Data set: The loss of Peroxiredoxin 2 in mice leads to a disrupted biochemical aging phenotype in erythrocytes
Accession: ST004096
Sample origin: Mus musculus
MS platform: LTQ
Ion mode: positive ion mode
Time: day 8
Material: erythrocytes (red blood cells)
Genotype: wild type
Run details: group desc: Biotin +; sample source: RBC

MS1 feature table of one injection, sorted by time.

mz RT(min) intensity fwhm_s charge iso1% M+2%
522.5 5.03 7.0e3 3 - - -
202.1 5.04 6.6e4 10 - - -
316.3 5.04 4.0e4 5 - - -
424.2 5.04 3.6e4 2 - - -
711.3 5.04 7.8e3 6 - - -
372.4 5.05 6.4e4 2 - - -
326.3 5.05 4.9e4 2 - - -
690.2 5.05 3.0e4 2 1 58 20
375.3 5.05 2.9e4 3 - - -
412.7 5.05 1.7e4 3 - - -
631.1 5.05 1.1e4 3 - - -
713.7 5.05 9.3e3 3 - - -
539.3 5.05 7.9e3 6 - - -
600.2 5.06 6.1e4 2 1 34 -
605.4 5.06 5.4e4 2 1 35 -
556.2 5.06 4.6e4 2 1 34 -
561.3 5.06 4.0e4 3 - - -
435.9 5.06 3.6e4 3 - - -
484.2 5.06 3.5e4 3 - - -
649.6 5.06 3.0e4 3 - - -
644.3 5.06 2.9e4 2 1 58 -
693.5 5.06 2.4e4 2 1 60 -
688.3 5.06 2.0e4 2 1 53 -
422.1 5.06 1.4e4 4 - - -
788.2 5.06 1.2e4 4 - - -
578.4 5.06 1.0e4 3 - - -
365.9 5.06 9.6e3 2 - - -
550.3 5.06 7.9e3 10 - - -
398.3 5.06 4.4e4 2 - - -
214.2 5.06 4.1e4 2 - - -
626.7 5.06 1.1e4 3 - - -
760.7 5.06 1.1e4 4 - - -
643.5 5.06 9.9e3 3 - - -
784.2 5.06 8.1e3 6 - - -
584.2 5.06 6.9e3 5 - - -
411.2 5.07 5.8e4 14 - - -
686.3 5.07 2.8e4 3 1 63 -
381.2 5.07 1.5e4 3 - - -
406.4 5.07 1.2e4 4 - - -
237.2 5.08 5.8e4 3 - - -
859.2 5.08 1.9e4 2 - - -
443.3 5.08 1.7e4 2 - - -
834.0 5.08 1.7e4 2 - - -
534.3 5.08 1.2e4 4 - - -
537.4 5.08 1.1e4 5 - - -
725.3 5.08 1.1e4 2 - - -
630.5 5.08 1.0e4 3 - - -
719.3 5.08 9.5e3 4 - - -
706.3 5.08 7.3e3 2 - - -
286.2 5.08 7.0e4 2 - - -
448.3 5.08 5.6e4 2 1 38 -
160.4 5.08 2.8e4 16 - - -
294.1 5.08 2.7e4 10 - - -
287.2 5.08 2.4e4 7 - - -
219.2 5.08 2.4e4 4 - - -
379.3 5.08 1.8e4 7 - - -
720.4 5.08 1.7e4 2 1 38 -
695.6 5.08 1.5e4 4 - - -
546.1 5.08 1.4e4 3 - - -
572.2 5.08 1.4e4 8 - - -
514.2 5.08 1.4e4 6 - - -
533.4 5.08 1.4e4 6 - - -
710.6 5.08 1.0e4 7 - - -
402.4 5.09 6.5e4 3 - - -
454.0 5.09 5.3e4 8 - - -
453.3 5.09 2.9e4 3 - - -
857.9 5.09 1.4e4 4 - - -
559.3 5.09 1.2e4 5 - - -
510.6 5.09 9.4e3 3 - - -
495.0 5.09 9.3e3 2 - - -
631.4 5.09 7.7e3 4 - - -
716.8 5.09 7.3e3 5 - - -
460.2 5.10 6.4e4 3 - - -
149.1 5.10 5.5e4 2 - - -
855.0 5.10 5.1e4 2 - - -
830.7 5.10 3.9e4 1 - - -
455.1 5.10 3.3e4 7 - - -
528.2 5.10 2.3e4 6 - - -
675.1 5.10 1.8e4 4 - - -
826.0 5.10 1.7e4 3 - - -
517.5 5.10 1.4e4 4 - - -
717.5 5.10 1.3e4 3 - - -
787.6 5.10 1.3e4 3 - - -
485.2 5.10 1.3e4 9 - - -
844.5 5.10 1.3e4 5 - - -
775.6 5.10 1.2e4 2 - - -
742.8 5.10 1.2e4 4 - - -
658.0 5.10 1.2e4 2 - - -
652.7 5.10 1.1e4 2 - - -
788.6 5.10 1.1e4 2 - - -
538.3 5.10 1.0e4 7 - - -
611.6 5.10 9.2e3 3 - - -
549.4 5.10 9.2e3 12 - - -
854.0 5.10 4.6e4 2 - - -
436.1 5.10 3.9e4 3 - - -
238.2 5.10 2.2e4 3 - - -
451.2 5.10 2.1e4 5 - - -
523.1 5.10 1.4e4 5 - - -
852.6 5.10 1.2e4 7 - - -
491.3 5.10 1.1e4 6 - - -
